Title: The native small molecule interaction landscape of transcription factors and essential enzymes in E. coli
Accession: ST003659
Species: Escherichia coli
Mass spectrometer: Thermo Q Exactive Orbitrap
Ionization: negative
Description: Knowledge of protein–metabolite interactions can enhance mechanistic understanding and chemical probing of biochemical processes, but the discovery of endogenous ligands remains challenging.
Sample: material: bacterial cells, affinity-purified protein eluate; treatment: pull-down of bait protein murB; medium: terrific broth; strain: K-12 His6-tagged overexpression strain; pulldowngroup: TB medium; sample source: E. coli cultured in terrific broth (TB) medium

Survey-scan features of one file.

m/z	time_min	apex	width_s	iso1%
174.946	0.89	1.3e6	6	-
254.913	0.89	9.7e5	5	-
334.879	0.89	3.7e5	4	-
236.902	0.89	3.5e5	5	-
194.945	0.91	1.6e7	5	-
176.935	0.91	1.1e7	5	-
292.923	0.91	3.9e6	5	-
132.945	0.91	2.5e6	6	-
316.739	0.91	1.5e6	4	-
158.924	0.91	1.3e6	5	-
152.985	0.91	9.2e5	5	-
134.942	0.91	8.6e5	6	16
318.737	0.91	7.1e5	4	-
510.858	0.91	6.2e5	5	-
197.012	0.91	6.1e5	5	-
210.991	0.91	5.3e5	5	-
179.055	0.91	4.4e5	6	-
112.936	0.91	4.0e5	5	-
223.082	0.91	3.9e5	6	-
542.069	0.91	3.2e5	6	-
196.950	0.91	2.6e5	5	-
182.996	0.91	2.5e5	5	-
165.076	0.91	2.2e5	13	-
135.029	0.91	1.7e5	5	-
239.113	0.91	1.4e5	9	-
142.050	0.93	7.5e6	7	7
216.928	0.93	6.0e6	6	-
314.905	0.93	5.2e6	5	-
784.150	0.93	3.3e6	7	35
412.882	0.93	3.0e6	6	-
198.917	0.93	2.5e6	6	-
126.904	0.93	2.5e6	6	-
434.864	0.93	1.7e6	5	-
115.002	0.93	1.6e6	7	-
532.840	0.93	1.2e6	4	-
145.049	0.93	1.1e6	6	-
133.013	0.93	8.8e5	6	-
163.060	0.93	6.8e5	6	-
224.803	0.93	6.1e5	6	-
119.034	0.93	5.9e5	7	-
630.817	0.93	5.6e5	4	-
207.087	0.93	5.4e5	6	-
147.029	0.93	5.4e5	7	-
163.024	0.93	5.3e5	6	-
193.071	0.93	4.0e5	7	-
117.018	0.93	4.0e5	7	-
226.801	0.93	3.9e5	5	-
237.097	0.93	3.8e5	7	-
129.018	0.93	3.6e5	8	-
131.034	0.93	3.4e5	7	-
191.019	0.93	3.3e5	9	-
205.034	0.93	3.3e5	5	-
173.044	0.93	3.3e5	7	-
168.065	0.93	3.3e5	7	-
193.017	0.93	2.7e5	5	-
248.052	0.93	2.7e5	5	-
175.024	0.93	2.6e5	5	-
296.894	0.93	2.5e5	4	-
201.039	0.93	2.0e5	5	-
193.034	0.93	2.0e5	5	-
145.013	0.93	1.8e5	5	-
281.124	0.93	1.8e5	7	-
267.108	0.93	1.8e5	6	-
187.024	0.93	1.7e5	5	-
279.108	0.93	1.7e5	7	-
191.055	0.93	1.6e5	7	-
105.000	0.93	1.6e5	5	-
143.034	0.93	1.5e5	8	-
219.050	0.93	1.5e5	5	-
124.075	0.93	1.4e5	7	-
134.893	0.95	3.6e7	7	-
148.951	0.95	1.4e7	6	1
136.890	0.95	1.3e7	7	-
154.927	0.95	4.5e6	5	-
135.893	0.95	4.1e6	7	5
336.887	0.95	3.1e6	5	-
200.092	0.95	2.6e6	5	9
274.887	0.95	2.2e6	5	-
233.103	0.95	1.9e6	7	10
132.899	0.95	1.8e6	7	-
214.108	0.95	1.7e6	5	-
156.924	0.95	1.6e6	5	-
132.867	0.95	1.2e6	5	-
156.029	0.95	1.1e6	6	-
186.076	0.95	8.9e5	7	9
171.065	0.95	4.6e5	7	-
159.029	0.95	4.4e5	7	-
205.071	0.95	4.0e5	6	-
187.097	0.95	3.8e5	9	-
138.889	0.95	3.8e5	7	-
904.108	0.95	3.8e5	4	-
189.039	0.95	3.4e5	6	-
198.040	0.95	3.2e5	5	-
318.876	0.95	3.1e5	4	-
175.060	0.95	3.0e5	7	-
235.082	0.95	2.8e5	7	-
159.065	0.95	2.5e5	18	-
231.087	0.95	2.4e5	8	-
203.055	0.95	2.4e5	7	-
173.081	0.95	2.3e5	9	-
